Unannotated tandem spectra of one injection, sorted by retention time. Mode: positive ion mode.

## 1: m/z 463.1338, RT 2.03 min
# Main peaks
149.046,207.032,223.065,265.017,267.002,281.050,297.090,355.073,371.099,420.244,420.267,446.126
# Other peaks
59.062,85.103,88.116,111.095,248.993,265.034,297.064,355.105,419.251,445.396

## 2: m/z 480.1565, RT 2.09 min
# Main peaks
207.032,223.063,267.001,281.051,297.081,355.069,371.101,445.119,463.130,480.159
# Other peaks
149.044,167.055,184.073,190.999,209.009,240.097,248.990,265.019,339.292,341.019,429.089,462.305

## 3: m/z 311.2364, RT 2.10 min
# Main peaks
135.045,146.073,161.096,177.054,311.240
# Other peaks
69.000,77.042,107.050,118.078,133.102,146.094,147.046,157.105,203.107,255.106,293.227,294.201

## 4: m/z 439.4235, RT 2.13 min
# Main peaks
88.114,250.180,267.286,285.297,297.199,319.197,376.319,379.204,379.259,386.300,404.311,421.281,421.300,422.358,439.423
# Other peaks
59.063,221.177,239.147,266.289,335.189,338.280,365.266

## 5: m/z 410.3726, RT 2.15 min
# Main peaks
59.063,410.373
# Other peaks
309.151,311.173,336.258,350.207,369.205,392.272,392.330,393.231,393.273,393.300

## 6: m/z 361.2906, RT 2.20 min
# Main peaks
301.211,361.292
# Other peaks
163.076,287.259,301.072

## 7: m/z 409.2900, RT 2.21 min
# Main peaks
310.169,368.220,392.280,409.292
# Other peaks
149.025,150.024,154.119,167.027,236.066,252.133,308.152,326.165,326.187,326.212,351.199,351.232,356.931,368.171,391.258,392.244,392.300,392.346

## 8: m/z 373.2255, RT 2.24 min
# Main peaks
67.059,164.151,166.163,176.148,246.227,263.233,264.243,266.280,267.006,282.237,283.258,284.267,295.194,313.173,338.276,355.220,356.290
# Other peaks
121.100,150.137,245.230,338.312,355.206

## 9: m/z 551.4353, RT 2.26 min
# Main peaks
295.195,551.435

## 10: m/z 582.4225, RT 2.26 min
# Main peaks
184.074,524.369,582.422
# Other peaks
506.362

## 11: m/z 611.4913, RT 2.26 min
# Main peaks
184.075,295.195,524.369,551.435
# Other peaks
313.215,355.216,506.376,569.446

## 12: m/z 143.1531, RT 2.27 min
# Main peaks
101.109,143.155
# Other peaks
58.887,59.064,60.053,84.083,84.094,102.091,125.110

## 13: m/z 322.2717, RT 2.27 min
# Main peaks
239.154,305.248,322.275
# Other peaks
59.062,154.098,157.091,197.100,197.109,237.165,239.144,259.238,280.132,280.170,305.265

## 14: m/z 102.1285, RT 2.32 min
# Main peaks
60.047,60.083,102.129
# Other peaks
57.076,58.067,84.082

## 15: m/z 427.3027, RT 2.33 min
# Main peaks
324.326,427.297
# Other peaks
85.029,101.110,307.235,321.212,367.207,368.285,368.292

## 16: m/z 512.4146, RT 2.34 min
# Main peaks
133.084,184.073,327.202,495.387,512.415
# Other peaks
89.060,104.109,106.110,177.111,185.074,186.070,186.083,271.148,283.180,321.214,383.283,397.296,454.190,494.206,494.351,494.377

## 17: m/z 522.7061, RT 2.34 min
# Main peaks
88.115,104.112,132.140,136.924,184.072,192.955,341.302,458.925,459.221,459.275,460.222,491.811,492.295,500.789,500.833,501.298,504.347,506.358
# Other peaks
104.102,266.283,323.238,491.791

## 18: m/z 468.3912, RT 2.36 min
# Main peaks
283.176,451.368,468.387
# Other peaks
88.115,89.062,133.090,177.113,195.128,239.155,307.229,327.294,415.314,417.046,427.294,433.362,451.387,451.412

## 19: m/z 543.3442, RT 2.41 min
# Main peaks
506.357,543.342
# Other peaks
86.098,104.108,136.934,162.948,184.075,240.101,290.930,316.952,341.308,342.300,447.222,447.287,459.203,459.224,503.249,506.287,506.393,507.316,507.355,513.810

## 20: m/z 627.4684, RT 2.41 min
# Main peaks
104.108,525.380,526.376,627.474
# Other peaks
105.107,184.073,328.217,524.373,546.364

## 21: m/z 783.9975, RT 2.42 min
# Main peaks
524.371,525.374,784.003
# Other peaks
104.107,184.074,506.354,543.344

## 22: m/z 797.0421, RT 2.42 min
# Main peaks
487.278,524.368,546.350,797.036
# Other peaks
104.108,184.074,487.310,506.361,525.374,547.336,547.358,626.313,627.469

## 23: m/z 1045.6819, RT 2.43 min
# Main peaks
524.369
# Other peaks
184.074,506.352,525.374,805.026,982.586,984.579,1043.629

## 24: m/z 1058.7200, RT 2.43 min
# Main peaks
1058.715
# Other peaks
184.073,506.360,524.371,525.381,546.353,797.028,797.049,805.016,997.561,998.582,1047.734,1048.729,1048.772,1055.352

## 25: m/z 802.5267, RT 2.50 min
# Main peaks
459.220,520.269,546.353,741.478,802.516
# Other peaks
184.075,283.267,313.269,464.241,487.284,524.369,547.352,562.323,639.208,643.450,661.479,699.203,742.434,743.396,743.453,784.446,784.494

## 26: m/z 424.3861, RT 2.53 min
# Main peaks
59.065,85.037,89.062,133.087,239.149,407.285,407.345
# Other peaks
88.113,100.115,149.021,151.097,177.109,208.175,262.988,322.170,323.213,324.244,325.283,341.239,383.257,389.318,389.337

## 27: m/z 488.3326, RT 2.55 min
# Main peaks
100.112,295.191,427.284,429.249,445.291,471.326
# Other peaks
133.086,161.019,184.066,277.221,359.209,365.323,369.227,370.224,405.230,429.277,429.294,445.331,453.342,453.378,470.314,471.349

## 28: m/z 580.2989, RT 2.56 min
# Main peaks
439.342,459.216,520.272,562.351,580.294
# Other peaks
136.930,192.957,395.316,403.194,477.225,519.237

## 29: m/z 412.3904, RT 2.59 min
# Main peaks
59.063,100.113,412.390
# Other peaks
83.090,88.114,102.129,291.962,325.286,352.316,353.261,376.318,377.325,377.346,394.191,395.356

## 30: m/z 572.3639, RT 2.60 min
# Main peaks
513.295,572.365
# Other peaks
88.117,104.109,146.977,184.076,186.067,197.082,295.197,353.271,367.310,461.012,487.289,512.152,512.183,512.197,554.335

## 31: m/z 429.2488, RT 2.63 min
# Main peaks
295.195,309.211,369.230,429.247
# Other peaks
60.084,85.031,98.979,102.132,272.151,279.195,369.072,370.304,412.340

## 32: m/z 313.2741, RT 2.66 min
# Main peaks
91.055,149.024,205.085,313.275
# Other peaks
57.074,71.086,85.104,95.087,97.103,121.029,226.162,239.081,239.235,240.132,257.243,295.188,295.243,296.198

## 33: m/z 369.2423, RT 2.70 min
# Main peaks
88.115,295.195,309.210,310.283,369.242
# Other peaks
147.127,309.272,309.282,310.303

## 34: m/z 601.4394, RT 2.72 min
# Main peaks
133.088,374.309,416.251,481.212,539.186,592.918,592.959,601.441
# Other peaks
89.062,177.120,221.142,250.184,472.303,497.248,513.248,514.215,514.404,539.196,541.236,541.273,541.335,583.366

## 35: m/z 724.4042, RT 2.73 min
# Main peaks
88.112,184.071,288.140,371.277,393.300,394.303,541.387,602.247,664.257

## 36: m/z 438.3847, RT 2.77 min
# Main peaks
59.063,88.117,89.058,107.969,133.084,195.133,239.149,256.960,284.297,351.209,403.379,421.355,421.376
# Other peaks
100.115,155.014,397.285,420.282

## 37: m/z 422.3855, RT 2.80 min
# Main peaks
151.097,319.287,405.356,422.382
# Other peaks
57.073,85.103,88.113,89.063,133.086,149.022,184.077,257.250,314.999,327.035,339.217,377.313,387.337,405.139

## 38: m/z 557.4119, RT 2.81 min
# Main peaks
88.114,89.061,133.094,356.065,356.093,358.070,371.224,372.121,372.228,372.246,372.272,373.110,374.096,494.328,497.194,498.302,540.424,548.909,557.407
# Other peaks
209.077,268.007

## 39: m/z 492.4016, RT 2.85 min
# Main peaks
102.128,251.043,307.115,363.171,419.231,432.270,433.276,475.295,492.405
# Other peaks
86.096,88.111,125.004,163.014,184.070,393.267,409.223,409.254,411.089,411.105,419.264,473.800,474.354

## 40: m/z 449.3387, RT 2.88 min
# Main peaks
59.063,59.072,449.342
# Other peaks
366.217,389.145

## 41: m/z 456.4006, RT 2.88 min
# Main peaks
100.114,102.128,321.202,322.213,336.254,344.942,421.284,456.396
# Other peaks
135.112,358.957

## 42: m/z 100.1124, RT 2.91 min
# Main peaks
55.057,83.087,100.114
# Other peaks
58.073

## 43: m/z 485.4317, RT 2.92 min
# Main peaks
100.114,184.075,323.221,367.197,403.351,425.269
# Other peaks
88.113

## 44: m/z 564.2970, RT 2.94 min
# Main peaks
309.284,443.221,504.280,546.376
# Other peaks
88.112,161.961,173.078,179.979,392.284,443.252,461.249,547.349

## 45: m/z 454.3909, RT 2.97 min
# Main peaks
413.266,437.355,454.390
# Other peaks
85.031,88.113,95.087,100.108,183.129,308.203,313.282,334.149,395.316,436.285,437.313,437.400,437.445

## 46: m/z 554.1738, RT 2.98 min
# Main peaks
207.031,223.064,267.000,281.051,355.071,371.101,554.175
# Other peaks
73.049,297.082,341.018,445.119,519.135,537.149

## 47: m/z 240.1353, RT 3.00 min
# Main peaks
84.080,85.042,127.086,149.019,157.092,180.978,198.118,223.115,240.136
# Other peaks
195.130

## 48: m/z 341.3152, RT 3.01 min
# Main peaks
59.063,88.117,152.061,165.072,229.042,323.227,341.314
# Other peaks
91.053,98.974,123.081,159.000,212.097,239.133,240.171,249.196,254.191,265.050,324.164

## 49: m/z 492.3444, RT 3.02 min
# Main peaks
102.127,251.052,363.176,419.242,492.338
# Other peaks
60.085,100.110,100.120,102.136,146.095,307.088,307.110,363.151,431.924,457.330,475.284,475.315,475.341

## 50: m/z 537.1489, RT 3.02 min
# Main peaks
323.220,355.052,355.069,371.095,476.986

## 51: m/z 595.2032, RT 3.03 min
# Main peaks
184.079,250.897,595.207
# Other peaks
59.062,59.068

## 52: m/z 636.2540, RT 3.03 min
# Main peaks
100.111,184.074,381.304,384.941,406.300,446.955,462.998,495.398,495.417,525.043,541.036,618.412,636.246

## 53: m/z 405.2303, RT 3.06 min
# Main peaks
364.251,405.230
# Other peaks
323.218,323.239,345.221

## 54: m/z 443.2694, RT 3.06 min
# Main peaks
309.211,323.225,383.249,443.264
# Other peaks
339.000,341.232,383.266,383.286,383.310

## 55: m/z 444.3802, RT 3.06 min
# Main peaks
59.063,100.114,310.212,323.230,324.228,384.249,444.380
# Other peaks
309.201,309.220,315.184,323.201,342.236,384.275,409.351,427.299,427.317

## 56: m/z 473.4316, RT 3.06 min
# Main peaks
59.060,88.114,413.264,413.288

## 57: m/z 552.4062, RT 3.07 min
# Main peaks
184.072,534.388,552.402
# Other peaks
86.098,100.113,104.111,124.999,371.115

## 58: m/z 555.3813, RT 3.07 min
# Main peaks
223.064,224.073,266.996,267.994,281.056,282.046,355.069,356.070,371.096,372.102,497.271,520.158,538.161,555.373
# Other peaks
59.061,208.031,268.988,341.009,342.013,446.138,495.229,495.274

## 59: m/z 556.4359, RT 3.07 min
# Main peaks
177.110,355.071,357.072,371.095,371.227,373.104,556.438
# Other peaks
89.059,133.083,207.031,207.043,223.063,224.071,225.063,251.979,267.019,327.198,356.054,372.106,496.177,498.289,539.424

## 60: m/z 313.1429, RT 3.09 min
# Main peaks
91.056,149.023,205.088,313.147
# Other peaks
57.082,65.038,121.040,239.082

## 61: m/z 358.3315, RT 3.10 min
# Main peaks
282.284,300.293,341.094,358.333
# Other peaks
60.049,83.085,102.091,152.062,173.127,196.913,228.095,229.037,256.965,264.268,270.279,298.003,298.285,322.305,340.316,341.124,341.184,341.297

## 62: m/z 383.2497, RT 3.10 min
# Main peaks
323.226,383.254

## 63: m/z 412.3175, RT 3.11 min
# Main peaks
351.311,352.313
# Other peaks
100.113,127.074,251.144,311.181,330.241,371.151,395.320,395.354

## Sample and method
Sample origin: Mus musculus
Enos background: +/+
Material: kidney
Health: diabetic
Genotype: db/db
Data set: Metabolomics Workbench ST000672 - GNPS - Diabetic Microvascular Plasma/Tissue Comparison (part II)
